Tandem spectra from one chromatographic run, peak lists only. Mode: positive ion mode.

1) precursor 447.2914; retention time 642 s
<pre>
(447.2907 1000)
(445.3652 336)
(445.3229 115)
(445.2840 115)
(418.0221 56)
(389.2994 108)
(389.2097 64)
(359.2531 67)
(287.1291 60)
(249.1112 56)
(223.0869 80)
(207.0910 69)
(175.0258 79)
(167.9861 60)
</pre>

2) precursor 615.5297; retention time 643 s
<pre>
(613.5257 1000)
(613.4119 486)
(613.3450 408)
(612.8987 359)
(612.5421 486)
(584.3813 380)
(459.4123 444)
(366.1554 359)
(317.1698 549)
(291.1360 359)
(276.0911 458)
(275.1560 394)
(226.9531 514)
(123.1138 359)
</pre>

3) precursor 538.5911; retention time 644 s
<pre>
(538.5889 883)
(536.5764 1000)
(536.3290 364)
(535.3685 311)
(493.5634 315)
(492.5441 422)
(296.3364 291)
(284.2901 291)
(282.3153 350)
(254.2776 320)
(193.0795 315)
(135.0007 451)
(123.1139 384)
(122.1061 272)
</pre>

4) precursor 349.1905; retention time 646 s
<pre>
(347.2382 534)
(347.1509 955)
(331.2409 500)
(289.1552 546)
(288.1644 534)
(285.0981 477)
(265.1357 523)
(251.0902 591)
(247.1353 580)
(240.2690 500)
(237.0988 477)
(149.1010 625)
(137.0910 1000)
(123.0759 523)
</pre>

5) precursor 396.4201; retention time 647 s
<pre>
(396.4191 1000)
(394.2101 215)
(273.1136 147)
(263.1286 190)
(239.0964 156)
(202.0644 150)
(200.1944 267)
(193.1263 147)
(172.1673 623)
(171.9356 138)
(158.1519 150)
(151.1479 141)
(144.1376 144)
(97.1006 163)
</pre>

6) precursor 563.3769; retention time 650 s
<pre>
(563.3727 973)
(561.4941 108)
(561.4266 204)
(561.3403 295)
(561.2448 115)
(560.4572 103)
(560.4261 121)
(497.2326 115)
(284.2907 173)
(282.3138 114)
(249.1137 99)
(226.9485 1000)
(221.1169 99)
(158.9592 223)
</pre>

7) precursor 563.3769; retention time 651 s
<pre>
(563.3774 1000)
(561.5264 131)
(561.4850 172)
(561.4350 262)
(561.3577 371)
(561.3265 217)
(560.5556 195)
(510.5488 219)
(504.3468 159)
(499.3131 170)
(307.1833 174)
(295.1879 140)
(226.9509 833)
(158.9628 341)
</pre>

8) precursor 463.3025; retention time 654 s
<pre>
(463.2979 1000)
(461.3665 296)
(461.3105 197)
(461.2741 189)
(444.3652 109)
(391.2414 111)
(377.3560 99)
(375.3156 119)
(372.1891 111)
(304.2282 97)
(259.0529 132)
(221.1141 97)
(139.0699 150)
(123.0761 95)
</pre>

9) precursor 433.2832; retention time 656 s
<pre>
(433.2873 909)
(431.3430 783)
(431.2657 854)
(417.2355 258)
(377.1979 263)
(375.2303 404)
(321.2003 394)
(278.1418 247)
(263.1923 278)
(231.1006 293)
(158.9627 1000)
(149.0797 369)
(146.9777 263)
(90.9752 394)
</pre>

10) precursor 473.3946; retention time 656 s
<pre>
(473.3947 1000)
(471.3574 419)
(471.3097 306)
(471.2782 428)
(471.2341 428)
(429.3284 288)
(417.2896 302)
(417.2206 270)
(415.3527 306)
(415.2836 347)
(361.2294 270)
(289.1560 275)
(172.1142 315)
(152.1547 279)
</pre>

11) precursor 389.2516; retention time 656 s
<pre>
(389.2506 1000)
(387.2358 159)
(386.3634 64)
(321.1659 73)
(307.1548 51)
(303.2279 71)
(300.1389 46)
(289.1760 45)
(277.1135 48)
(249.1108 49)
(236.1226 49)
(215.1208 46)
(205.1135 48)
(177.0933 48)
</pre>

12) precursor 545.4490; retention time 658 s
<pre>
(545.4521 1000)
(543.5049 818)
(543.4432 550)
(543.4076 527)
(543.3489 391)
(543.3304 327)
(543.2791 309)
(542.8507 255)
(527.4446 341)
(487.3720 304)
(475.4072 255)
(345.2083 273)
(275.1225 255)
(140.0776 250)
</pre>

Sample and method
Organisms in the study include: Acropora, Porites
Mass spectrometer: maXis
Extract: 70% methanol
Setting: Millennium island
Transect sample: D
Method: maXis qTOF positive mode
Material: coral or algae tissue disc
Project: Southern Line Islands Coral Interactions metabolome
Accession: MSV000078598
